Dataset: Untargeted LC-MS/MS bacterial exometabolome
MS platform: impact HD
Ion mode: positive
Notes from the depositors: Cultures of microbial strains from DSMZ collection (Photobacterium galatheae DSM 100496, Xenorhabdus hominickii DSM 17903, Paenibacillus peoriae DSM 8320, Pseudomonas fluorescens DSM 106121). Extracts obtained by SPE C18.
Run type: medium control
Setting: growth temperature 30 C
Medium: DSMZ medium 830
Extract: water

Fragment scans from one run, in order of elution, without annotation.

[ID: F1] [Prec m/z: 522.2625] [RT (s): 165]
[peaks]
86.049 | 25
114.050 | 24
128.068 | 100
148.026 | 19
185.136 | 28
198.085 | 24
213.134 | 19
227.152 | 84
230.116 | 36
247.106 | 25
248.128 | 17
255.149 | 34
311.182 | 21
402.213 | 22
END

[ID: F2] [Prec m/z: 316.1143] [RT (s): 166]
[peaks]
86.049 | 31
98.931 | 6
101.015 | 7
104.990 | 25
129.016 | 11
130.026 | 16
134.958 | 7
146.024 | 13
149.024 | 100
150.029 | 12
159.060 | 7
170.029 | 8
188.042 | 31
292.968 | 8
END

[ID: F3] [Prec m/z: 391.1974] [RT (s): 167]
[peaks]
70.013 | 8
84.033 | 9
112.034 | 100
113.037 | 6
142.051 | 11
196.069 | 12
214.082 | 22
224.069 | 6
229.130 | 24
232.095 | 46
233.098 | 4
271.146 | 35
355.174 | 41
356.177 | 7
END

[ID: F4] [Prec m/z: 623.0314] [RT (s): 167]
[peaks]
331.939 | 9
351.947 | 6
353.943 | 4
393.960 | 19
413.968 | 10
415.962 | 12
455.980 | 15
457.977 | 4
475.988 | 17
477.984 | 33
540.003 | 93
541.006 | 9
558.014 | 29
623.032 | 100
END

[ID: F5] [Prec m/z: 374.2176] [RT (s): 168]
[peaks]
83.996 | 18
86.049 | 100
87.052 | 6
102.011 | 26
129.027 | 11
132.064 | 36
197.101 | 89
198.104 | 12
215.114 | 80
216.117 | 7
225.101 | 6
243.112 | 91
244.117 | 11
261.124 | 7
END

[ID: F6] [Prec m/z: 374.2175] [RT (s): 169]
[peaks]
83.996 | 18
86.049 | 100
87.052 | 4
102.011 | 31
129.027 | 8
132.064 | 34
133.066 | 4
197.101 | 71
198.105 | 9
215.114 | 57
216.116 | 5
225.100 | 5
243.112 | 62
244.115 | 7
END

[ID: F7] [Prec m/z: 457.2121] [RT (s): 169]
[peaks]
121.025 | 13
135.029 | 4
136.038 | 53
137.042 | 4
149.025 | 3
150.057 | 8
160.042 | 8
178.056 | 100
179.059 | 12
280.099 | 8
295.149 | 6
337.162 | 14
338.163 | 3
373.167 | 6
END

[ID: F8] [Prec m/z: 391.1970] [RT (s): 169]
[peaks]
86.048 | 13
112.034 | 8
114.050 | 26
128.068 | 100
164.075 | 5
198.085 | 4
212.102 | 5
216.096 | 6
227.152 | 4
230.115 | 20
231.146 | 11
232.093 | 5
273.162 | 27
309.165 | 13
END

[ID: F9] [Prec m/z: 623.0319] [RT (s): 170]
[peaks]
331.939 | 9
351.946 | 7
353.943 | 5
393.960 | 15
413.968 | 9
415.964 | 10
455.980 | 12
457.976 | 5
475.987 | 17
477.983 | 29
540.003 | 80
541.007 | 10
558.014 | 30
623.031 | 100
END

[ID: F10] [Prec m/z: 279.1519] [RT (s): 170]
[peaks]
86.048 | 6
98.930 | 35
103.011 | 7
105.026 | 5
110.031 | 8
116.944 | 22
117.029 | 4
120.041 | 100
121.044 | 7
131.975 | 4
134.960 | 13
152.972 | 10
176.958 | 6
215.000 | 5
END

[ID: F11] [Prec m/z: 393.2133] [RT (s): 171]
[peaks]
86.049 | 16
114.050 | 33
128.068 | 100
129.072 | 8
156.032 | 4
160.064 | 4
164.075 | 5
198.085 | 4
212.102 | 6
216.098 | 8
230.115 | 21
231.147 | 8
273.162 | 25
309.165 | 10
END

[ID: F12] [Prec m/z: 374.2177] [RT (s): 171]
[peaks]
83.996 | 21
86.049 | 100
102.012 | 35
129.027 | 11
132.064 | 37
149.027 | 7
152.074 | 7
197.102 | 65
198.105 | 9
215.113 | 68
216.117 | 11
243.112 | 80
244.115 | 9
261.125 | 7
END

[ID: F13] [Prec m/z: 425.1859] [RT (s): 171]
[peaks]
70.013 | 11
84.033 | 8
112.034 | 100
113.037 | 10
128.068 | 15
142.051 | 10
146.027 | 35
196.069 | 15
214.082 | 25
232.094 | 45
263.120 | 27
305.133 | 51
389.160 | 46
390.163 | 9
END

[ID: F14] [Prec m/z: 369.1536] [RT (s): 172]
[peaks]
70.013 | 6
96.983 | 18
112.982 | 6
120.040 | 11
122.057 | 4
138.056 | 4
148.042 | 4
164.038 | 5
166.054 | 94
167.058 | 8
210.050 | 100
211.053 | 7
279.153 | 6
325.162 | 17
END

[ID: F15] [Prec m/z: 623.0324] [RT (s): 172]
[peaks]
289.923 | 5
331.940 | 7
351.948 | 5
393.960 | 15
413.967 | 11
415.965 | 12
455.982 | 13
457.977 | 4
475.987 | 16
477.983 | 31
540.003 | 78
541.006 | 9
558.015 | 27
623.032 | 100
END

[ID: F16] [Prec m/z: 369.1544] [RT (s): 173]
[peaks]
70.013 | 4
96.983 | 18
112.982 | 8
120.040 | 8
138.055 | 4
148.042 | 5
164.038 | 5
166.054 | 85
167.058 | 10
181.104 | 4
210.050 | 100
211.054 | 12
279.151 | 5
325.162 | 18
END

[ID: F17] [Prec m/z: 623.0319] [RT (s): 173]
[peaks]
331.939 | 8
351.947 | 6
353.942 | 4
393.960 | 13
413.968 | 11
415.963 | 14
455.980 | 14
457.978 | 5
475.987 | 17
477.984 | 34
540.002 | 79
541.006 | 9
558.014 | 27
623.032 | 100
END

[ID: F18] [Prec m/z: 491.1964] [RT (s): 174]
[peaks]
120.041 | 45
121.025 | 16
134.058 | 12
136.037 | 48
144.046 | 11
160.043 | 15
162.059 | 86
163.062 | 14
178.056 | 100
179.059 | 11
229.131 | 17
329.135 | 11
371.150 | 33
407.150 | 16
END

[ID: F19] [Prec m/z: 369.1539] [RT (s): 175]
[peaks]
70.014 | 13
96.983 | 31
112.983 | 10
120.041 | 9
138.053 | 7
148.041 | 7
164.038 | 8
165.046 | 6
166.054 | 98
167.058 | 8
181.103 | 6
210.050 | 100
211.053 | 9
325.161 | 13
END

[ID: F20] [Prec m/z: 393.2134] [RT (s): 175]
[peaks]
86.049 | 13
114.049 | 100
115.053 | 13
120.041 | 21
128.068 | 40
148.988 | 11
150.057 | 12
156.068 | 14
201.097 | 39
216.098 | 33
231.146 | 12
249.102 | 12
273.162 | 27
309.165 | 11
END

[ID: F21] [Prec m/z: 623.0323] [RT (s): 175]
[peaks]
331.940 | 7
351.947 | 6
353.944 | 4
393.959 | 14
413.967 | 10
415.964 | 12
455.980 | 11
457.976 | 4
475.987 | 15
477.983 | 28
540.003 | 73
541.006 | 9
558.013 | 26
623.032 | 100
END

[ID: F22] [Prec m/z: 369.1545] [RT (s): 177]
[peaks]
86.050 | 16
96.984 | 40
112.982 | 22
120.041 | 16
139.998 | 14
166.054 | 100
168.070 | 47
180.070 | 25
182.088 | 30
194.052 | 16
210.050 | 78
212.067 | 17
226.084 | 40
325.163 | 17
END

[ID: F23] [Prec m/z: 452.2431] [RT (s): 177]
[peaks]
86.049 | 13
95.015 | 11
110.029 | 47
111.032 | 11
112.070 | 25
136.050 | 38
164.048 | 18
234.101 | 76
235.103 | 12
249.150 | 100
277.151 | 20
295.159 | 45
351.139 | 13
450.217 | 14
END

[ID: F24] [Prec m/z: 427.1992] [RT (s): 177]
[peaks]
86.049 | 13
110.029 | 15
114.050 | 100
115.052 | 11
120.039 | 25
138.053 | 11
162.059 | 14
166.055 | 49
168.072 | 12
198.084 | 11
208.071 | 12
216.098 | 28
307.150 | 32
343.152 | 15
END

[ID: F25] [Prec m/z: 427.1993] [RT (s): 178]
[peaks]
105.026 | 6
114.050 | 9
120.040 | 45
134.059 | 12
144.046 | 9
162.059 | 100
163.062 | 12
198.064 | 6
246.092 | 4
264.103 | 9
265.135 | 9
307.149 | 15
308.151 | 4
343.153 | 11
END

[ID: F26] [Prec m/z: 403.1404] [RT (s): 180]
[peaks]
70.013 | 14
84.033 | 5
96.983 | 30
110.030 | 6
112.982 | 15
120.041 | 17
138.055 | 6
166.054 | 93
167.059 | 14
192.039 | 8
210.050 | 100
211.053 | 14
313.140 | 6
359.150 | 20
END

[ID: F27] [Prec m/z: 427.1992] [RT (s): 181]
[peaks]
105.027 | 7
110.028 | 8
114.049 | 4
120.040 | 45
121.042 | 4
134.059 | 10
144.045 | 7
162.059 | 100
163.062 | 7
198.061 | 4
264.103 | 10
265.135 | 6
307.149 | 15
343.152 | 11
END

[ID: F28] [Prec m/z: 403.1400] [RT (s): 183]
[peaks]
86.049 | 18
115.917 | 7
120.041 | 8
128.068 | 100
129.017 | 6
129.064 | 7
138.056 | 5
164.074 | 9
166.053 | 14
210.048 | 28
212.100 | 6
230.116 | 19
287.180 | 16
323.182 | 8
END

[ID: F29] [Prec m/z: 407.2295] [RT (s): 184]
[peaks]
84.982 | 3
86.049 | 13
100.068 | 4
120.041 | 3
128.068 | 100
129.071 | 7
132.063 | 3
164.075 | 4
174.081 | 5
212.101 | 7
230.115 | 21
245.164 | 6
287.180 | 15
323.181 | 8
END

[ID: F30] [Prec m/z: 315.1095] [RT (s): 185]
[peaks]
84.033 | 5
98.931 | 4
104.990 | 39
105.995 | 5
110.027 | 9
116.944 | 7
129.016 | 6
134.959 | 7
149.025 | 100
150.027 | 10
169.997 | 8
226.066 | 6
274.953 | 5
292.968 | 5
END

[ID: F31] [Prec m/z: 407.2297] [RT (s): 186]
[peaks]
86.049 | 16
100.068 | 3
128.068 | 100
129.072 | 9
164.075 | 4
174.081 | 7
212.102 | 4
230.114 | 22
231.118 | 3
245.163 | 4
248.126 | 3
287.179 | 14
288.183 | 4
323.182 | 7
END

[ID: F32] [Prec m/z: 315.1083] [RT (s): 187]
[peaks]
86.049 | 6
98.931 | 7
104.990 | 56
105.994 | 3
149.025 | 100
150.027 | 11
158.084 | 3
169.995 | 6
176.957 | 4
194.971 | 4
205.117 | 3
212.927 | 3
263.061 | 4
292.967 | 6
END

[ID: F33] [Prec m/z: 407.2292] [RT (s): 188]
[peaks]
86.049 | 18
120.040 | 6
128.068 | 100
129.016 | 6
129.071 | 8
136.039 | 11
164.076 | 8
166.056 | 7
174.080 | 7
230.114 | 18
231.116 | 8
245.163 | 8
287.179 | 17
323.180 | 7
END

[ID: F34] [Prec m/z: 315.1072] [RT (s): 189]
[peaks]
70.012 | 3
84.033 | 7
98.930 | 14
104.991 | 30
105.993 | 3
110.028 | 5
116.947 | 9
134.959 | 5
149.025 | 100
150.029 | 6
158.086 | 6
194.974 | 4
274.954 | 6
292.969 | 4
END

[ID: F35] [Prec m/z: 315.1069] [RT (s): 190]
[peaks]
70.014 | 5
84.031 | 5
98.933 | 9
104.991 | 51
106.996 | 4
116.945 | 13
119.919 | 4
129.063 | 4
134.959 | 3
149.025 | 100
150.027 | 5
231.064 | 3
247.062 | 3
292.969 | 7
END

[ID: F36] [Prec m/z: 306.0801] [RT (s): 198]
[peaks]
103.011 | 39
107.007 | 22
110.031 | 12
112.982 | 22
120.041 | 50
167.039 | 9
168.049 | 35
170.063 | 33
186.063 | 41
196.047 | 100
197.051 | 21
198.063 | 28
214.060 | 80
215.064 | 12
END

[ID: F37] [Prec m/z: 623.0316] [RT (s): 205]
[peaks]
289.926 | 5
331.938 | 8
351.946 | 9
393.961 | 18
413.968 | 12
415.965 | 12
455.980 | 15
457.978 | 6
475.988 | 21
477.984 | 35
540.004 | 92
541.006 | 8
558.014 | 31
623.033 | 100
END

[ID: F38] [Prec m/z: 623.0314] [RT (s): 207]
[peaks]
289.925 | 6
331.941 | 8
351.946 | 6
393.960 | 17
413.967 | 13
415.963 | 15
455.980 | 17
457.977 | 7
475.986 | 21
477.983 | 35
540.003 | 94
541.005 | 10
558.013 | 34
623.032 | 100
END

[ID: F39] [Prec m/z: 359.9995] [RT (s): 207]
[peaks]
84.032 | 4
86.049 | 17
104.989 | 8
129.016 | 100
130.024 | 9
163.042 | 12
182.087 | 11
183.088 | 4
200.101 | 14
214.119 | 26
215.123 | 4
256.944 | 5
274.955 | 6
292.970 | 12
END

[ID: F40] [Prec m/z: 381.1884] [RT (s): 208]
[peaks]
70.015 | 11
110.028 | 21
130.026 | 9
138.026 | 9
169.016 | 45
193.055 | 7
231.101 | 12
234.945 | 7
236.106 | 10
268.095 | 100
269.100 | 17
282.114 | 98
283.113 | 10
381.189 | 98
END

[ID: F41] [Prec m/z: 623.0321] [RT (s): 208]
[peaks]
289.924 | 4
331.939 | 10
351.947 | 7
393.960 | 19
413.968 | 12
415.963 | 12
455.980 | 18
457.977 | 6
475.987 | 21
477.984 | 30
540.002 | 87
541.005 | 11
558.014 | 31
623.032 | 100
END

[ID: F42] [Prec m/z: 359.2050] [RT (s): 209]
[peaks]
72.028 | 7
86.048 | 9
101.016 | 11
104.991 | 17
116.943 | 6
129.016 | 100
130.021 | 7
140.930 | 4
163.042 | 17
200.100 | 12
214.120 | 7
228.101 | 4
274.959 | 4
292.968 | 10
END

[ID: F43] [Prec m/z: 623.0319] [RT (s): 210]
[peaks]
289.928 | 6
331.941 | 8
351.947 | 6
393.960 | 19
413.966 | 14
415.962 | 12
455.982 | 17
457.976 | 6
475.988 | 20
477.983 | 40
540.003 | 94
541.006 | 11
558.014 | 35
623.032 | 100
END

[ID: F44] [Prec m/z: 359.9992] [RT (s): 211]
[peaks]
86.049 | 11
101.015 | 5
104.990 | 6
115.036 | 3
129.016 | 100
130.020 | 8
163.043 | 18
182.088 | 4
200.100 | 16
214.120 | 20
215.119 | 4
228.093 | 3
274.953 | 4
292.966 | 12
END

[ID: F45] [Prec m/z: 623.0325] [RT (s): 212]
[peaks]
289.926 | 8
331.941 | 9
351.947 | 7
393.960 | 18
413.966 | 12
415.964 | 11
455.979 | 18
457.979 | 5
475.987 | 17
477.983 | 35
540.003 | 89
541.004 | 9
558.014 | 35
623.032 | 100
END

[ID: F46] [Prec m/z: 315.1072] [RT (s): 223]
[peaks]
98.931 | 10
104.991 | 35
110.030 | 3
116.944 | 3
129.063 | 5
133.029 | 3
149.025 | 100
150.027 | 3
157.076 | 4
196.985 | 3
212.989 | 3
219.026 | 3
274.957 | 3
292.971 | 5
END

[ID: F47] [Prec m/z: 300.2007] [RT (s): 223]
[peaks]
82.015 | 2
98.930 | 3
100.031 | 26
101.035 | 2
116.944 | 3
128.032 | 100
129.035 | 4
142.050 | 52
143.053 | 4
174.989 | 3
188.064 | 20
189.067 | 2
254.192 | 8
300.201 | 4
END

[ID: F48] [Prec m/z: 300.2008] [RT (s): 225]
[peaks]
70.013 | 4
80.985 | 4
100.031 | 19
127.072 | 4
128.032 | 100
129.034 | 8
134.960 | 5
142.050 | 49
143.054 | 7
188.063 | 19
201.134 | 4
254.182 | 6
256.950 | 5
292.980 | 6
END

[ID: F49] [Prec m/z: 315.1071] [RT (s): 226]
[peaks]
84.032 | 3
104.990 | 44
110.027 | 5
113.022 | 3
129.061 | 8
149.025 | 100
150.030 | 11
152.971 | 4
156.983 | 3
162.999 | 4
194.972 | 4
220.002 | 3
274.953 | 6
292.966 | 4
END

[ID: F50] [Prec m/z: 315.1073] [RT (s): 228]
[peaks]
80.984 | 4
84.034 | 4
95.042 | 4
98.931 | 7
104.991 | 43
110.026 | 4
116.946 | 15
120.042 | 5
129.063 | 5
149.025 | 100
150.029 | 11
197.974 | 4
274.952 | 4
292.968 | 10
END

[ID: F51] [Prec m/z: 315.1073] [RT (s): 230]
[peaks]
84.033 | 4
95.004 | 4
104.991 | 33
112.048 | 5
116.944 | 4
129.062 | 4
135.044 | 4
149.025 | 100
150.027 | 14
194.971 | 4
289.114 | 4
END

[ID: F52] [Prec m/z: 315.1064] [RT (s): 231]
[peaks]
84.032 | 9
98.931 | 8
104.990 | 26
110.029 | 4
116.946 | 8
129.065 | 5
140.962 | 3
149.024 | 100
150.028 | 15
194.977 | 3
271.100 | 4
274.961 | 7
277.082 | 4
292.968 | 12
END

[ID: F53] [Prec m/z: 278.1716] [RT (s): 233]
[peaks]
91.008 | 46
105.026 | 53
117.029 | 64
155.052 | 48
178.048 | 28
179.055 | 39
191.057 | 100
192.063 | 26
203.058 | 26
204.066 | 34
205.074 | 53
218.084 | 72
233.109 | 86
278.172 | 46
END

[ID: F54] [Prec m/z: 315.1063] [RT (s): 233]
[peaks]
81.020 | 4
86.049 | 5
98.931 | 7
104.990 | 39
105.996 | 6
116.945 | 13
129.065 | 4
134.960 | 4
149.025 | 100
150.027 | 12
194.976 | 5
274.963 | 9
END

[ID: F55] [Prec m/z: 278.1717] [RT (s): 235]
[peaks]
91.008 | 51
105.027 | 63
117.029 | 70
155.052 | 41
178.047 | 28
179.055 | 38
191.057 | 100
192.063 | 26
203.059 | 28
204.066 | 30
205.074 | 52
218.084 | 72
233.109 | 74
278.172 | 32
END

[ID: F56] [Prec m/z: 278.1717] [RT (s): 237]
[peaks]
91.008 | 53
105.027 | 63
117.029 | 69
155.052 | 40
178.047 | 35
179.055 | 33
191.057 | 100
192.063 | 28
203.058 | 31
204.067 | 38
205.074 | 58
218.084 | 65
233.109 | 80
278.171 | 36
END

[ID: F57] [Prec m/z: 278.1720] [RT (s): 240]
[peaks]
91.008 | 54
105.027 | 69
117.029 | 72
155.052 | 40
178.047 | 29
179.055 | 36
191.058 | 100
192.063 | 28
203.059 | 28
204.065 | 36
205.074 | 61
218.084 | 71
233.109 | 89
278.172 | 38
END

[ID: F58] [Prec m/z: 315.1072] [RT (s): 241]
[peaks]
84.032 | 4
98.930 | 9
98.999 | 4
104.990 | 37
129.061 | 5
134.959 | 5
140.072 | 4
144.062 | 3
149.024 | 100
150.028 | 13
152.977 | 4
158.082 | 5
177.024 | 4
292.964 | 5
END

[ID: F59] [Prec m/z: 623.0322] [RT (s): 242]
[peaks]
289.926 | 6
331.939 | 8
351.946 | 7
373.955 | 5
393.961 | 18
413.970 | 11
415.962 | 10
455.981 | 14
475.988 | 18
477.983 | 31
540.003 | 85
541.005 | 12
558.013 | 31
623.031 | 100
END

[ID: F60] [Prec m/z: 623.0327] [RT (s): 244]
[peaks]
289.927 | 6
331.938 | 9
351.947 | 7
393.962 | 20
413.970 | 12
415.964 | 10
455.980 | 18
457.977 | 6
475.987 | 20
477.983 | 33
540.003 | 92
541.007 | 10
558.014 | 31
623.032 | 100
END
